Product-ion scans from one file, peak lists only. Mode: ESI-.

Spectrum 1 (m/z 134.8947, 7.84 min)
<pre>
Masse 134.867, Int. 65
Masse 134.895, Int. 999
Masse 135.042, Int. 15
</pre>

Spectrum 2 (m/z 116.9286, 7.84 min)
<pre>
Masse 73.030, Int. 139
Masse 99.926, Int. 218
Masse 116.929, Int. 999
</pre>

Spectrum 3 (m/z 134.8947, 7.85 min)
<pre>
Masse 134.867, Int. 67
Masse 134.895, Int. 999
Masse 135.043, Int. 8
</pre>

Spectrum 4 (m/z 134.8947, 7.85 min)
<pre>
Masse 134.867, Int. 66
Masse 134.895, Int. 999
Masse 135.043, Int. 8
</pre>

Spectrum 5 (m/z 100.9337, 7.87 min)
<pre>
Masse 59.014, Int. 449
Masse 71.014, Int. 552
Masse 73.030, Int. 999
Masse 100.934, Int. 595
</pre>

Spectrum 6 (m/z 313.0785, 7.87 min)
<pre>
Masse 313.079, Int. 999
</pre>

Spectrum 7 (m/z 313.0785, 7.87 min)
<pre>
Masse 91.022, Int. 999
Masse 202.079, Int. 100
Masse 297.047, Int. 73
</pre>

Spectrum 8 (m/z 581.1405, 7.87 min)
<pre>
Masse 581.141, Int. 999
</pre>

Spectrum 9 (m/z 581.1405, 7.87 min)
<pre>
Masse 91.022, Int. 548
Masse 165.041, Int. 293
Masse 202.079, Int. 606
Masse 223.028, Int. 841
Masse 239.060, Int. 999
Masse 313.079, Int. 428
Masse 358.993, Int. 454
</pre>

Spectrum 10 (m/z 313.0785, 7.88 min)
<pre>
Masse 91.022, Int. 999
Masse 202.079, Int. 148
</pre>

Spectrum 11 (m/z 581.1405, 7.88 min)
<pre>
Masse 91.022, Int. 641
Masse 165.041, Int. 314
Masse 202.079, Int. 406
Masse 223.028, Int. 836
Masse 225.007, Int. 284
Masse 239.060, Int. 999
Masse 313.078, Int. 445
Masse 358.993, Int. 773
</pre>

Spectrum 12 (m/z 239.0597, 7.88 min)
<pre>
Masse 91.022, Int. 51
Masse 202.079, Int. 105
Masse 223.028, Int. 999
Masse 239.060, Int. 106
</pre>

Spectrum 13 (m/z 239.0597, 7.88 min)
<pre>
Masse 239.060, Int. 999
</pre>

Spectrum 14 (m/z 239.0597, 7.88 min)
<pre>
Masse 91.022, Int. 43
Masse 202.079, Int. 95
Masse 223.028, Int. 999
Masse 224.028, Int. 42
Masse 239.059, Int. 96
</pre>

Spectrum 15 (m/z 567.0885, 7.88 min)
<pre>
Masse 202.079, Int. 129
Masse 299.026, Int. 999
</pre>

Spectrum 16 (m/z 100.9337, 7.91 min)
<pre>
Masse 55.019, Int. 283
Masse 59.014, Int. 547
Masse 71.014, Int. 233
Masse 73.030, Int. 762
Masse 100.934, Int. 999
</pre>

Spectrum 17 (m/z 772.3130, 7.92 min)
<pre>
Masse 175.027, Int. 297
Masse 202.079, Int. 105
Masse 249.043, Int. 487
Masse 270.053, Int. 98
Masse 281.118, Int. 83
Masse 293.033, Int. 80
Masse 318.114, Int. 543
Masse 325.108, Int. 558
Masse 334.108, Int. 397
Masse 351.111, Int. 351
Masse 362.103, Int. 689
Masse 366.134, Int. 306
Masse 377.126, Int. 999
Masse 688.219, Int. 297
</pre>

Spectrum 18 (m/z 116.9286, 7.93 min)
<pre>
Masse 73.029, Int. 89
Masse 99.926, Int. 28
Masse 116.929, Int. 999
</pre>

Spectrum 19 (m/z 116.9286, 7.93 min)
<pre>
Masse 73.029, Int. 188
Masse 99.926, Int. 31
Masse 116.929, Int. 999
</pre>

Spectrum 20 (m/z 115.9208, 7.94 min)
<pre>
Masse 99.926, Int. 39
Masse 115.921, Int. 999
</pre>

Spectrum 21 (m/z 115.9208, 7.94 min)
<pre>
Masse 115.921, Int. 999
</pre>

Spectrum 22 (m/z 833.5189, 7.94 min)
<pre>
Masse 833.519, Int. 999
</pre>

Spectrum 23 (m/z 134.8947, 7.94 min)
<pre>
Masse 134.866, Int. 47
Masse 134.895, Int. 999
Masse 134.922, Int. 8
Masse 134.939, Int. 6
Masse 135.043, Int. 8
</pre>

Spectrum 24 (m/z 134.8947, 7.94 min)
<pre>
Masse 134.866, Int. 113
Masse 134.895, Int. 999
Masse 135.042, Int. 24
</pre>

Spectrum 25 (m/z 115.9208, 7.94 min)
<pre>
Masse 115.921, Int. 999
</pre>

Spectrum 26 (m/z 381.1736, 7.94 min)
<pre>
Masse 99.926, Int. 583
Masse 115.921, Int. 287
Masse 116.929, Int. 999
Masse 381.173, Int. 911
</pre>

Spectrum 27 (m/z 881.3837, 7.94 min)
<pre>
Masse 880.387, Int. 235
Masse 881.384, Int. 999
</pre>

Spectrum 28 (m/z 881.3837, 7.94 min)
<pre>
Masse 147.033, Int. 91
Masse 175.028, Int. 981
Masse 176.034, Int. 96
Masse 202.079, Int. 71
Masse 504.201, Int. 84
Masse 506.179, Int. 175
Masse 520.195, Int. 205
Masse 521.200, Int. 64
Masse 639.159, Int. 77
Masse 697.236, Int. 68
Masse 766.308, Int. 999
Masse 767.311, Int. 109
Masse 835.379, Int. 679
Masse 836.381, Int. 85
</pre>

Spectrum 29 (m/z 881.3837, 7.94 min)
<pre>
Masse 147.033, Int. 75
Masse 175.028, Int. 902
Masse 176.034, Int. 91
Masse 202.079, Int. 63
Masse 465.139, Int. 55
Masse 504.200, Int. 85
Masse 506.178, Int. 152
Masse 520.194, Int. 199
Masse 639.158, Int. 76
Masse 697.237, Int. 70
Masse 766.308, Int. 999
Masse 767.309, Int. 112
Masse 835.378, Int. 666
Masse 836.380, Int. 92
</pre>

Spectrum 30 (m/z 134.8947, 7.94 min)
<pre>
Masse 99.926, Int. 40
Masse 134.895, Int. 999
</pre>

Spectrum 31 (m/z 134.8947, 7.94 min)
<pre>
Masse 99.926, Int. 42
Masse 134.895, Int. 999
</pre>

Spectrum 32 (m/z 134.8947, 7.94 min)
<pre>
Masse 134.867, Int. 71
Masse 134.895, Int. 999
Masse 134.922, Int. 6
Masse 134.939, Int. 5
Masse 135.043, Int. 9
</pre>

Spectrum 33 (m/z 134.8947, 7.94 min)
<pre>
Masse 134.867, Int. 74
Masse 134.895, Int. 999
Masse 135.042, Int. 15
</pre>

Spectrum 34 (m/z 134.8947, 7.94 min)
<pre>
Masse 134.866, Int. 56
Masse 134.895, Int. 999
Masse 134.916, Int. 6
Masse 134.922, Int. 6
</pre>

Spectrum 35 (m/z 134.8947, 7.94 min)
<pre>
Masse 134.866, Int. 62
Masse 134.895, Int. 999
Masse 134.916, Int. 6
Masse 134.922, Int. 7
</pre>

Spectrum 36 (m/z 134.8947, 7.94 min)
<pre>
Masse 134.866, Int. 129
Masse 134.895, Int. 999
Masse 135.042, Int. 17
</pre>

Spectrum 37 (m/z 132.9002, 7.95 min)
<pre>
Masse 132.900, Int. 999
</pre>

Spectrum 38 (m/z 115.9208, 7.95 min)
<pre>
Masse 99.926, Int. 32
Masse 115.921, Int. 999
</pre>

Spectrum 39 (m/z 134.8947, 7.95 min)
<pre>
Masse 134.868, Int. 34
Masse 134.895, Int. 999
Masse 134.916, Int. 5
Masse 134.922, Int. 7
</pre>

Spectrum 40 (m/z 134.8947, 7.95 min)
<pre>
Masse 134.868, Int. 31
Masse 134.895, Int. 999
Masse 134.916, Int. 6
Masse 134.922, Int. 7
</pre>

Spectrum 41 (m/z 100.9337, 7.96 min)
<pre>
Masse 57.993, Int. 56
Masse 59.014, Int. 114
Masse 71.014, Int. 83
Masse 73.030, Int. 290
Masse 100.934, Int. 999
</pre>

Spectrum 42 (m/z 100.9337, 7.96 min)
<pre>
Masse 59.014, Int. 408
Masse 71.014, Int. 502
Masse 73.030, Int. 999
Masse 100.934, Int. 295
</pre>

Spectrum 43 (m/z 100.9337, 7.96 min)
<pre>
Masse 59.014, Int. 361
Masse 71.014, Int. 266
Masse 73.029, Int. 999
Masse 100.934, Int. 538
</pre>

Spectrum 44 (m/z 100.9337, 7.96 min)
<pre>
Masse 57.993, Int. 59
Masse 59.014, Int. 96
Masse 71.014, Int. 83
Masse 73.030, Int. 258
Masse 100.934, Int. 999
</pre>

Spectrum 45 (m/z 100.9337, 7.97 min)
<pre>
Masse 55.019, Int. 175
Masse 59.014, Int. 261
Masse 73.030, Int. 398
Masse 100.934, Int. 999
</pre>

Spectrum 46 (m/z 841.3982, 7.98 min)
<pre>
Masse 175.028, Int. 99
Masse 176.033, Int. 60
Masse 202.079, Int. 60
Masse 334.109, Int. 104
Masse 335.112, Int. 116
Masse 336.121, Int. 96
Masse 337.129, Int. 61
Masse 352.114, Int. 49
Masse 671.234, Int. 112
Masse 672.239, Int. 114
Masse 701.252, Int. 64
Masse 702.255, Int. 516
Masse 703.258, Int. 999
Masse 741.310, Int. 131
</pre>

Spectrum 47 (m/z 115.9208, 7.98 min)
<pre>
Masse 99.926, Int. 30
Masse 115.921, Int. 999
</pre>

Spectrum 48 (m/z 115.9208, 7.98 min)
<pre>
Masse 99.926, Int. 42
Masse 115.921, Int. 999
</pre>

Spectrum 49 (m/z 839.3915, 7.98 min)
<pre>
Masse 334.108, Int. 75
Masse 336.124, Int. 92
Masse 351.110, Int. 133
Masse 511.151, Int. 56
Masse 627.177, Int. 43
Masse 669.225, Int. 46
Masse 670.232, Int. 122
Masse 701.251, Int. 999
Masse 702.253, Int. 100
Masse 739.303, Int. 118
Masse 770.321, Int. 140
Masse 839.390, Int. 552
</pre>

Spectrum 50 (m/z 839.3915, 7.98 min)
<pre>
Masse 334.109, Int. 75
Masse 336.125, Int. 92
Masse 351.111, Int. 125
Masse 511.152, Int. 54
Masse 669.226, Int. 44
Masse 670.233, Int. 117
Masse 701.252, Int. 999
Masse 702.254, Int. 105
Masse 739.304, Int. 124
Masse 770.322, Int. 143
Masse 839.392, Int. 602
</pre>

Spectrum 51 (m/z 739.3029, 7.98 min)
<pre>
Masse 160.040, Int. 53
Masse 200.035, Int. 123
Masse 202.079, Int. 54
Masse 267.054, Int. 88
Masse 268.062, Int. 46
Masse 292.062, Int. 41
Masse 334.109, Int. 240
Masse 335.116, Int. 47
Masse 336.124, Int. 343
Masse 495.156, Int. 72
Masse 627.177, Int. 95
Masse 670.233, Int. 999
Masse 671.235, Int. 80
</pre>

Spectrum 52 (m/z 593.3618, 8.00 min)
<pre>
Masse 593.362, Int. 999
</pre>

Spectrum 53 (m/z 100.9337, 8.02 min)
<pre>
Masse 57.993, Int. 131
Masse 59.014, Int. 226
Masse 71.014, Int. 153
Masse 73.029, Int. 562
Masse 100.934, Int. 999
</pre>

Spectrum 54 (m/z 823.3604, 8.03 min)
<pre>
Masse 616.149, Int. 48
Masse 641.230, Int. 57
Masse 642.215, Int. 44
Masse 657.225, Int. 57
Masse 667.209, Int. 84
Masse 685.220, Int. 999
Masse 686.223, Int. 87
Masse 754.290, Int. 597
Masse 755.292, Int. 59
Masse 823.361, Int. 799
</pre>

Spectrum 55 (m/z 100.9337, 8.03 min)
<pre>
Masse 98.939, Int. 55
Masse 100.934, Int. 999
</pre>

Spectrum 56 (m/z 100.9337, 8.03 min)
<pre>
Masse 59.014, Int. 281
Masse 71.014, Int. 270
Masse 73.030, Int. 664
Masse 100.934, Int. 999
</pre>

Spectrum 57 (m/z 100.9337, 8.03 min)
<pre>
Masse 55.019, Int. 190
Masse 59.014, Int. 303
Masse 71.014, Int. 204
Masse 73.029, Int. 742
Masse 100.934, Int. 999
</pre>

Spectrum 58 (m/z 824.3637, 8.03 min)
<pre>
Masse 823.361, Int. 999
Masse 824.364, Int. 588
</pre>

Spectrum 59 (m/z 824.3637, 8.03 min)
<pre>
Masse 190.051, Int. 63
Masse 216.031, Int. 76
Masse 685.222, Int. 274
Masse 686.225, Int. 999
Masse 687.228, Int. 63
Masse 755.296, Int. 273
</pre>

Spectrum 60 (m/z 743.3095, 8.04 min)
<pre>
Masse 642.214, Int. 814
Masse 643.222, Int. 449
Masse 674.240, Int. 997
Masse 743.311, Int. 999
</pre>
